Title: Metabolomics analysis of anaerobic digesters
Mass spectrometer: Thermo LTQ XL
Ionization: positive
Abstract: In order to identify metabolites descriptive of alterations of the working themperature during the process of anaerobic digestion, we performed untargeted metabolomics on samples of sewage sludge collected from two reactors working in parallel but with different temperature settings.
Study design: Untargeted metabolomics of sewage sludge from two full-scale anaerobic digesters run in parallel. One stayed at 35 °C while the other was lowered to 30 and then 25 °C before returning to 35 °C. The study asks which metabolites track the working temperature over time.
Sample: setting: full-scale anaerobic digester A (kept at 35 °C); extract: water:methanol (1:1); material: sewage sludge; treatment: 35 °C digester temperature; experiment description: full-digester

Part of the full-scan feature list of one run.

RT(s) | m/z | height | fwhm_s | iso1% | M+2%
508 | 306.263 | 1.5e4 | 11 | - | -
508 | 120.080 | 1.2e4 | 14 | - | -
508 | 401.275 | 8.5e3 | 21 | - | -
509 | 166.086 | 3.4e5 | 10 | 6 | -
509 | 511.326 | 7.4e4 | 17 | 19 | -
509 | 235.074 | 4.4e4 | 61 | - | -
509 | 485.762 | 2.9e4 | 9 | 41 | -
509 | 268.099 | 2.9e4 | 9 | - | -
509 | 488.305 | 2.0e4 | 4 | - | -
509 | 267.134 | 1.0e4 | 15 | - | -
509 | 95.060 | 8.3e3 | 32 | - | -
510 | 165.109 | 2.5e5 | 9 | - | -
510 | 59.060 | 3.2e4 | 9 | - | -
510 | 286.108 | 3.1e4 | 13 | - | -
510 | 532.255 | 1.5e4 | 15 | - | -
510 | 289.113 | 1.5e4 | 12 | - | -
510 | 243.287 | 8.9e3 | 7 | - | -
511 | 326.067 | 2.2e4 | 14 | - | -
511 | 325.072 | 2.1e4 | 20 | - | -
511 | 164.140 | 1.3e4 | 7 | - | -
511 | 150.094 | 1.3e4 | 46 | - | -
511 | 146.099 | 1.0e4 | 11 | - | -
511 | 498.770 | 1.5e4 | 5 | - | -
511 | 254.157 | 1.2e4 | 19 | - | -
511 | 286.098 | 1.0e4 | 23 | - | -
511 | 107.055 | 8.3e3 | 17 | - | -
512 | 336.191 | 1.2e4 | 13 | - | -
513 | 60.044 | 3.1e5 | 4 | - | -
513 | 507.775 | 2.5e4 | 17 | - | -
513 | 449.217 | 1.1e4 | 14 | - | -
513 | 77.071 | 8.0e3 | 13 | - | -
515 | 533.339 | 7.5e4 | 16 | 48 | -
515 | 497.311 | 4.7e4 | 20 | 52 | -
515 | 114.091 | 1.6e4 | 10 | - | -
515 | 364.284 | 8.4e3 | 8 | - | -
515 | 309.098 | 8.3e3 | 8 | - | -
516 | 543.804 | 2.8e4 | 19 | 85 | -
516 | 266.157 | 2.2e4 | 41 | - | -
516 | 158.153 | 1.2e4 | 10 | - | -
517 | 143.048 | 1.7e4 | 20 | - | -
517 | 534.343 | 1.3e4 | 22 | - | -
517 | 554.269 | 1.1e4 | 13 | 57 | -
518 | 126.021 | 5.8e4 | 8 | - | -
518 | 566.320 | 1.8e4 | 17 | - | -
518 | 508.277 | 1.2e4 | 19 | - | -
520 | 81.987 | 3.0e4 | 23 | - | -
520 | 118.086 | 2.7e4 | 9 | - | -
520 | 519.825 | 2.4e4 | 8 | - | -
520 | 332.218 | 2.2e4 | 30 | - | -
520 | 253.086 | 1.3e4 | 6 | - | -
520 | 260.044 | 1.3e4 | 9 | - | -
520 | 199.180 | 9.8e3 | 55 | - | -
520 | 463.303 | 8.4e3 | 8 | - | -
520 | 309.098 | 8.0e3 | 11 | - | -
520 | 60.044 | 3.3e5 | 9 | - | -
520 | 555.353 | 5.5e4 | 15 | 107 | -
520 | 136.939 | 3.6e4 | 17 | - | -
520 | 316.223 | 3.5e4 | 13 | - | -
520 | 130.097 | 1.5e4 | 6 | - | -
520 | 499.384 | 1.3e4 | 6 | - | -
520 | 105.042 | 1.2e4 | 32 | - | -
520 | 576.282 | 1.1e4 | 17 | - | -
520 | 253.118 | 9.9e3 | 5 | - | -
521 | 565.817 | 2.7e4 | 13 | - | -
521 | 325.072 | 2.2e4 | 16 | - | -
521 | 510.319 | 1.3e4 | 18 | - | -
521 | 286.126 | 1.3e4 | 21 | - | -
521 | 270.094 | 9.9e3 | 7 | - | -
521 | 316.985 | 9.6e3 | 7 | - | -
521 | 81.044 | 8.1e3 | 9 | - | -
522 | 140.001 | 1.6e5 | 28 | - | -
522 | 153.032 | 2.3e4 | 18 | - | -
522 | 286.097 | 1.4e4 | 18 | - | -
522 | 286.129 | 1.3e4 | 15 | - | -
522 | 289.113 | 1.2e4 | 8 | - | -
522 | 96.921 | 1.1e4 | 15 | - | -
523 | 126.021 | 4.3e4 | 11 | - | -
523 | 519.323 | 3.7e4 | 19 | 26 | -
523 | 59.061 | 3.1e4 | 4 | - | -
523 | 288.117 | 2.7e4 | 7 | - | -
523 | 529.789 | 2.1e4 | 24 | - | -
523 | 598.795 | 1.3e4 | 9 | - | -
523 | 387.260 | 9.9e3 | 10 | - | -
524 | 268.097 | 3.2e4 | 4 | - | -
524 | 133.105 | 2.9e4 | 5 | - | -
524 | 318.202 | 2.0e4 | 18 | - | -
524 | 552.304 | 1.5e4 | 13 | - | -
524 | 273.031 | 1.2e4 | 13 | - | -
524 | 358.367 | 8.3e3 | 9 | - | -
524 | 204.995 | 8.2e3 | 4 | - | -
525 | 541.839 | 2.1e4 | 19 | - | -
525 | 414.321 | 9.7e3 | 21 | - | -
526 | 620.810 | 1.4e4 | 15 | - | -
526 | 590.309 | 9.0e3 | 7 | - | -
527 | 577.867 | 2.6e4 | 22 | 72 | -
528 | 217.154 | 4.8e4 | 7 | - | -
528 | 164.107 | 4.6e4 | 16 | - | -
528 | 541.337 | 3.2e4 | 14 | - | -
528 | 81.988 | 2.4e4 | 10 | - | -
528 | 120.966 | 2.2e4 | 23 | - | -
528 | 598.295 | 2.0e4 | 16 | - | -
528 | 573.815 | 1.5e4 | 19 | - | -
528 | 587.830 | 3.4e4 | 14 | 62 | -
528 | 551.802 | 2.1e4 | 8 | - | -
528 | 373.244 | 2.0e4 | 19 | - | -
528 | 130.108 | 1.6e4 | 9 | - | -
528 | 620.308 | 1.6e4 | 17 | - | -
528 | 532.331 | 1.5e4 | 19 | - | -
528 | 345.213 | 1.3e4 | 11 | - | -
529 | 577.365 | 5.6e4 | 20 | 34 | -
529 | 60.055 | 2.8e4 | 9 | - | -
529 | 609.176 | 1.0e4 | 11 | - | -
530 | 164.114 | 3.3e4 | 5 | - | -
530 | 563.852 | 1.6e4 | 20 | 51 | -
530 | 237.123 | 1.4e4 | 7 | - | -
530 | 309.098 | 1.1e4 | 10 | - | -
530 | 129.102 | 1.1e4 | 16 | - | -
530 | 554.345 | 1.0e4 | 16 | - | -
532 | 574.316 | 1.6e4 | 14 | - | -
532 | 555.856 | 1.1e4 | 4 | - | -
532 | 303.031 | 1.0e4 | 6 | - | -
532 | 269.100 | 8.1e3 | 5 | - | -
533 | 609.843 | 3.0e4 | 15 | 23 | -
534 | 165.109 | 1.4e5 | 17 | - | -
534 | 599.379 | 4.5e4 | 12 | - | -
534 | 289.113 | 1.5e4 | 11 | - | -
534 | 139.050 | 1.3e4 | 6 | - | -
534 | 253.118 | 8.7e3 | 8 | - | -
535 | 140.001 | 1.8e5 | 14 | - | -
535 | 86.096 | 6.4e4 | 20 | - | -
535 | 563.350 | 3.1e4 | 17 | - | -
535 | 612.321 | 1.1e4 | 9 | - | -
535 | 370.295 | 9.6e3 | 18 | - | -
535 | 479.276 | 8.4e3 | 7 | - | -
536 | 286.106 | 4.1e4 | 46 | - | -
536 | 133.105 | 2.7e4 | 18 | - | -
536 | 326.067 | 2.2e4 | 24 | - | -
536 | 610.346 | 1.8e4 | 12 | - | -
536 | 60.349 | 9.6e3 | 23 | - | -
536 | 403.255 | 8.8e3 | 9 | - | -
537 | 643.405 | 3.5e4 | 7 | - | -
537 | 286.120 | 3.4e4 | 14 | - | -
537 | 286.106 | 3.1e4 | 26 | - | -
537 | 595.828 | 2.5e4 | 13 | 50 | -
537 | 599.880 | 2.5e4 | 14 | 40 | -
537 | 288.191 | 1.6e4 | 25 | - | -
537 | 214.084 | 9.4e3 | 6 | - | -
537 | 243.287 | 9.0e3 | 19 | - | -
537 | 182.031 | 7.9e3 | 29 | - | -
537 | 621.392 | 4.3e4 | 19 | 24 | -
537 | 59.047 | 1.0e4 | 53 | - | -
538 | 233.149 | 7.5e4 | 13 | - | -
538 | 98.975 | 1.2e4 | 19 | - | -
538 | 523.301 | 8.6e3 | 18 | - | -
539 | 631.857 | 3.2e4 | 15 | 52 | -
539 | 585.363 | 3.0e4 | 10 | 60 | -
539 | 114.091 | 1.4e4 | 39 | - | -
539 | 193.142 | 1.1e4 | 11 | - | -
539 | 598.371 | 8.7e3 | 9 | - | -
540 | 81.987 | 3.5e4 | 7 | - | -
540 | 302.207 | 2.8e4 | 34 | - | -
540 | 621.893 | 2.6e4 | 8 | - | -
540 | 326.067 | 2.4e4 | 13 | - | -
540 | 105.042 | 1.1e4 | 25 | - | -
540 | 77.071 | 1.0e4 | 24 | - | -
540 | 306.263 | 1.0e4 | 30 | - | -
540 | 324.061 | 7.9e3 | 7 | - | -
541 | 607.878 | 1.3e4 | 21 | - | -
541 | 83.060 | 9.3e3 | 8 | - | -
541 | 234.152 | 9.2e3 | 11 | - | -
543 | 164.118 | 8.4e3 | 13 | - | -
544 | 182.081 | 5.9e4 | 13 | - | -
544 | 256.964 | 1.2e4 | 63 | - | -
544 | 124.095 | 1.1e4 | 14 | - | -
544 | 576.358 | 9.8e3 | 19 | - | -
544 | 419.276 | 9.0e3 | 8 | - | -
545 | 222.005 | 1.6e4 | 13 | - | -
545 | 116.081 | 1.3e4 | 7 | - | -
545 | 606.292 | 1.2e4 | 4 | - | -
545 | 618.343 | 9.8e3 | 25 | - | -
545 | 146.099 | 9.1e3 | 15 | - | -
545 | 158.996 | 6.5e4 | 22 | - | -
545 | 326.067 | 3.5e4 | 10 | - | -
545 | 664.335 | 2.3e4 | 5 | - | -
545 | 629.891 | 1.3e4 | 26 | - | -
545 | 642.322 | 1.3e4 | 22 | - | -
545 | 634.335 | 9.5e3 | 5 | - | -
546 | 117.113 | 7.7e4 | 19 | - | -
546 | 162.148 | 3.0e4 | 11 | - | -
546 | 653.870 | 2.5e4 | 13 | 72 | -
546 | 60.057 | 1.6e4 | 20 | - | -
546 | 286.098 | 1.4e4 | 12 | - | -
546 | 79.990 | 7.9e3 | 8 | - | -
546 | 114.893 | 7.9e3 | 6 | - | -
547 | 181.028 | 1.6e5 | 84 | - | -
547 | 104.992 | 2.2e4 | 32 | - | -
547 | 643.907 | 2.0e4 | 13 | 46 | -
547 | 59.053 | 1.1e4 | 17 | - | -
547 | 654.874 | 1.1e4 | 6 | - | -
547 | 195.043 | 9.6e3 | 30 | - | -
